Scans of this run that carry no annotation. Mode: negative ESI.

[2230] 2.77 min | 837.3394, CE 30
strong (>30%): 202.0788 203.0861
medium (5-30%): 140.9761 142.9730 461.9913 462.9887 463.9886 489.4891 490.4898 498.9905

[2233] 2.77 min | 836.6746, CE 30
strong (>30%): 140.9758 142.9729 202.0788 203.0862 461.9908 462.9889 463.9878 489.4908 490.4883 498.3242

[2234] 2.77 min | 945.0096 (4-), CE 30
strong (>30%): 202.0788 203.0866 640.9975 642.3305 659.3337 659.9942 694.6669 695.3312 695.9926 696.6650

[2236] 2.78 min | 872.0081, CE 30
strong (>30%): 202.0788 203.0864
medium (5-30%): 140.9758 142.9724 490.4906
weak (<5%): 92.9279 408.6567 462.9907 488.4999 515.9958

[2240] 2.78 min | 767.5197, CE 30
strong (>30%): 253.2172 255.2328
medium (5-30%): 202.0788 203.0861 227.2018 254.2206 256.2362 281.2486
weak (<5%): 168.0429 480.3096

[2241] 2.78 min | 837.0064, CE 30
strong (>30%): 202.0788 203.0863
medium (5-30%): 140.9760 142.9732 461.9909 462.9877 463.9873 489.4929 490.4894 491.4872

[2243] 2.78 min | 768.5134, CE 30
strong (>30%): 253.2173 254.2206 255.2328
medium (5-30%): 202.0788 227.2016 256.2363 281.2486 282.2524
weak (<5%): 168.0432 203.0862

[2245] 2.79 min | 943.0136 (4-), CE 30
strong (>30%): 202.0788 203.0866 640.3314 641.6631 658.6665 676.3297 692.6695 693.3370 693.9996 694.6688

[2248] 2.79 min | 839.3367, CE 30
strong (>30%): 108.9020 140.9757 142.9728 202.0788 203.0860 462.9876 463.9871 464.9853 490.4894 491.4862

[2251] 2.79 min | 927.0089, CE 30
strong (>30%): 202.0788 203.0863
medium (5-30%): 202.1021 426.9901 427.6544
weak (<5%): 140.9763 426.3194 428.3196 743.3714

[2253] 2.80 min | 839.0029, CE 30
strong (>30%): 140.9758 142.9728 202.0788 462.9887 463.9869 464.9856 490.4895 491.4877 499.6565 500.3210

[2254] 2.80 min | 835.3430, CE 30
strong (>30%): 202.0788 203.0864
medium (5-30%): 140.9758 283.2649 460.9939 461.9927 462.9897 488.4912 498.3281 515.9918

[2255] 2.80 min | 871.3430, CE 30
strong (>30%): 202.0788 203.0863
medium (5-30%): 94.9253 110.8997 140.9762 193.9796 202.1017 408.6563 488.4930 514.9946

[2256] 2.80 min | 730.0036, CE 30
strong (>30%): 202.0788 203.0865
medium (5-30%): 87.9728 140.9764 195.9777 281.2497 355.9846 408.9878 409.9848 436.4880

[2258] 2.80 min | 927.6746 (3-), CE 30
strong (>30%): 202.0788 203.0872 445.3215 445.9875 463.6568 480.6595 481.3224 481.9886 498.9903 500.3198

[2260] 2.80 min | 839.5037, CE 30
strong (>30%): 202.0788 203.0861
medium (5-30%): 108.9018 140.9759 142.9728 463.9867 464.9827 490.4891 491.4863 492.4876

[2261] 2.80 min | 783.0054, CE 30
strong (>30%): 202.0788 203.0867
medium (5-30%): 142.9735 253.2183 255.2344 267.2337 281.2497 435.4933 461.9901 462.9906

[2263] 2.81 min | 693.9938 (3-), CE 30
strong (>30%): 202.0788 203.0860 292.9238 382.4848 408.9863 435.4891 436.4868 461.9890 462.9877 493.9608

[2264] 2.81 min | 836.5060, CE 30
strong (>30%): 202.0788 203.0861
medium (5-30%): 140.9759 142.9729 461.9897 462.9890 488.4920 489.4895 498.3238 498.9926

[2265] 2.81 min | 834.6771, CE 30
strong (>30%): 202.0788 203.0861
medium (5-30%): 140.9756 152.9969 283.2646 460.9916 461.9905 462.9904 488.4928 497.6584

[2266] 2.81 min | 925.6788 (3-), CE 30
strong (>30%): 202.0788 203.0862
medium (5-30%): 427.6575 444.6541 445.3233 479.9943 481.9949 498.3231 498.9861 2425.9717

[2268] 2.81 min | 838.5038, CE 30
strong (>30%): 140.9760 142.9731 202.0788 203.0860 462.9893 463.9864 464.9873 489.4906 490.4882 498.9890

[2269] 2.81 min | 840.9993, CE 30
strong (>30%): 202.0788 203.0860
medium (5-30%): 108.9021 140.9767 142.9728 195.9765 202.0555 464.9879 465.9843 490.4901

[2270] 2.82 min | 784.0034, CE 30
strong (>30%): 202.0788 203.0861
medium (5-30%): 140.9765 142.9736 255.2329 281.2479 409.9863 436.4884 461.9917 462.9921

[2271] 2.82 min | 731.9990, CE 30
strong (>30%): 202.0788 203.0863
medium (5-30%): 87.9726 140.9763 142.9730 195.9771 202.1016 253.2181 255.2332 411.9860

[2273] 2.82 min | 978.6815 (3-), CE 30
strong (>30%): 202.0788 479.9914 480.6556 496.9922 497.6581 498.3242 498.9893 499.6542
medium (5-30%): 203.0857 481.3245

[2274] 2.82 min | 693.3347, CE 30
strong (>30%): 130.8685 132.8656 202.0788 203.0866
medium (5-30%): 128.8716 140.9757 292.9240 353.9882 354.9828 355.9838

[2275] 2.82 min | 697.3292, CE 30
strong (>30%): 202.0788 203.0864
medium (5-30%): 87.9728 89.9699 142.9735 171.1023 253.2175 356.9836 357.9803 410.9864

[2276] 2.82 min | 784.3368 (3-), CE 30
strong (>30%): 202.0788 203.0865
medium (5-30%): 255.2338 462.9918 463.9893 464.9866 489.4957 490.4929 491.4928 515.9922

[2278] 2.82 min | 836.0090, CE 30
strong (>30%): 140.9757 142.9727 202.0788 203.0863 460.9910 461.9898 462.9905 488.4922 489.4904 497.6588

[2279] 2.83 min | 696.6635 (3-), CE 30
strong (>30%): 202.0788 203.0861
medium (5-30%): 253.2191 383.4857 384.4841 409.9908 410.9870 411.9865 437.4865 464.9866

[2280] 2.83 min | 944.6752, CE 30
strong (>30%): 202.0788 203.0859 498.3212 515.9915 516.6565 517.3250 551.9929 552.6592 553.3239 588.6595

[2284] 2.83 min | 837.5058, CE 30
strong (>30%): 202.0788 203.0863
medium (5-30%): 140.9761 142.9733 461.9917 462.9896 463.9893 488.4940 489.4901 490.4904

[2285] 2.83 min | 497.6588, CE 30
strong (>30%): 202.0788 203.0861 283.2644
medium (5-30%): 140.9763 142.9733 193.9790 195.0066 195.9770 284.2681 479.2765

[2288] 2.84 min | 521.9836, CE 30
strong (>30%): 202.0788 203.0863
medium (5-30%): 163.1124 202.1020 224.0689 477.3961
weak (<5%): 70.9460 78.9594 140.9766 144.9703

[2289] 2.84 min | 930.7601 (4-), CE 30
strong (>30%): 202.0788 203.0860 641.6628
medium (5-30%): 587.9968 606.3331 606.9970 622.6689 623.3325 659.3370 676.3386

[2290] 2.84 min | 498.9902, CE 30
strong (>30%): 202.0788 203.0861
medium (5-30%): 70.9462 87.9731 140.9762 142.9733 193.9784 195.9765 202.0553 284.2687

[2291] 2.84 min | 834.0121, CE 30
strong (>30%): 202.0788 203.0864
medium (5-30%): 140.9764 202.1018 281.2495 283.2653 460.9933 461.9936 487.4950 488.4889

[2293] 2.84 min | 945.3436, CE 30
strong (>30%): 498.3236 499.6539 515.9911 516.6577 517.3217 517.9877 551.9929 552.6585 553.3238 553.9900

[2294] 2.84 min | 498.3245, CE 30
strong (>30%): 202.0788 203.0863 283.2645
medium (5-30%): 70.9461 87.9728 140.9765 142.9736 195.9771 284.2675 479.2844

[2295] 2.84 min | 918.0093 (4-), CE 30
strong (>30%): 202.0788 203.0862
medium (5-30%): 622.6694 623.9956 640.9985 641.6679 642.3389 658.6744 659.3341 660.6650

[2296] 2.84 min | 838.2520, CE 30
strong (>30%): 202.0788 203.0860
medium (5-30%): 140.9762 142.9729 462.9900 463.9879 464.9864 489.4911 490.4868 499.6572

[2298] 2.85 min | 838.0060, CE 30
strong (>30%): 140.9758 142.9729 202.0788 461.9907 462.9889 463.9869 464.9854 489.4914 490.4886 499.6562

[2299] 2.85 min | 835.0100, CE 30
strong (>30%): 202.0788 203.0865
medium (5-30%): 140.9762 283.2660 460.9926 461.9888 462.9904 463.9867 488.4920 489.4886

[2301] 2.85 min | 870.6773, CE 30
strong (>30%): 202.0788 203.0864
medium (5-30%): 140.9760 202.0551 202.1021 281.2496 329.2490
weak (<5%): 283.2650 409.3213 461.9952

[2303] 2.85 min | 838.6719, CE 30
strong (>30%): 140.9760 142.9729 202.0788 203.0864 462.9893 463.9878 464.9877 490.4899 491.4871 499.6563

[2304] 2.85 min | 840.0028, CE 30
strong (>30%): 202.0788 203.0858
medium (5-30%): 140.9767 142.9731 327.2339 463.9878 489.4932 490.4931 491.4883 500.3221

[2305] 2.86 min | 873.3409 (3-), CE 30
strong (>30%): 202.0788 203.0865
medium (5-30%): 426.9829 427.6548 428.3201 444.6582 445.3227 445.9892 462.3258 464.3217

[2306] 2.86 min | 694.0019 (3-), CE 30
strong (>30%): 202.0788 203.0865
medium (5-30%): 382.4861 408.9862 434.4908 435.4895 436.4864 461.9904 462.9880 489.4898

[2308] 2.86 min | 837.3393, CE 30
strong (>30%): 140.9758 142.9729 202.0788 203.0862 462.9891 463.9888 489.4909 490.4882 498.3251 499.6569

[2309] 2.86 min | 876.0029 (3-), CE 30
strong (>30%): 202.0788 203.0863
medium (5-30%): 427.6519 428.3217 428.9850 445.9937 447.3206 551.3298 623.3373 2426.1514

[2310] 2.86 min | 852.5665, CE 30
strong (>30%): 202.0788 203.0863 327.2329
medium (5-30%): 92.9279 94.9253 202.1018 283.2431 329.2483 492.3420 500.3186

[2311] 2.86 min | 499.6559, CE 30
strong (>30%): 202.0788 203.0864
medium (5-30%): 87.9725 140.9761 142.9729 195.9760
weak (<5%): 70.9463 144.9715 193.9800 301.9818

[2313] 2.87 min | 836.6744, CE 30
strong (>30%): 140.9758 142.9728 202.0788 203.0862 461.9904 462.9892 463.9867 488.4921 489.4901 490.4886

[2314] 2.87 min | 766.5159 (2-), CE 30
strong (>30%): 253.2171 255.2326
medium (5-30%): 202.0788 203.0866 227.2018 254.2204 281.2481 480.3116 716.5228 717.5226

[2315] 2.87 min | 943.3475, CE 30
strong (>30%): 202.0788 203.0863 515.9914 516.6575 550.6592 551.3243 551.9926
medium (5-30%): 515.3262 552.6586 587.9926

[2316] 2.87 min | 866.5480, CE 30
strong (>30%): 202.0788 203.0861 281.2486 327.2324
medium (5-30%): 168.0439 279.2343 282.2502 283.2428 506.3257
weak (<5%): 328.2372

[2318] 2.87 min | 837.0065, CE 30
strong (>30%): 202.0788 203.0860 462.9894 490.4885
medium (5-30%): 140.9757 142.9730 461.9893 463.9871 489.4904 498.9902

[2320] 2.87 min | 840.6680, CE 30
strong (>30%): 202.0788 203.0861
medium (5-30%): 142.9733 255.2341 281.2486 301.2169 327.2319 463.9850 464.9873 465.9853

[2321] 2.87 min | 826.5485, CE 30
strong (>30%): 202.0788 203.0861 301.2175
medium (5-30%): 94.9249 283.2432 303.2341 327.2333 329.2491 464.3160 466.3317

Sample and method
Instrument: Thermo Orbitrap Exploris 120
Run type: pooled QC
Sample: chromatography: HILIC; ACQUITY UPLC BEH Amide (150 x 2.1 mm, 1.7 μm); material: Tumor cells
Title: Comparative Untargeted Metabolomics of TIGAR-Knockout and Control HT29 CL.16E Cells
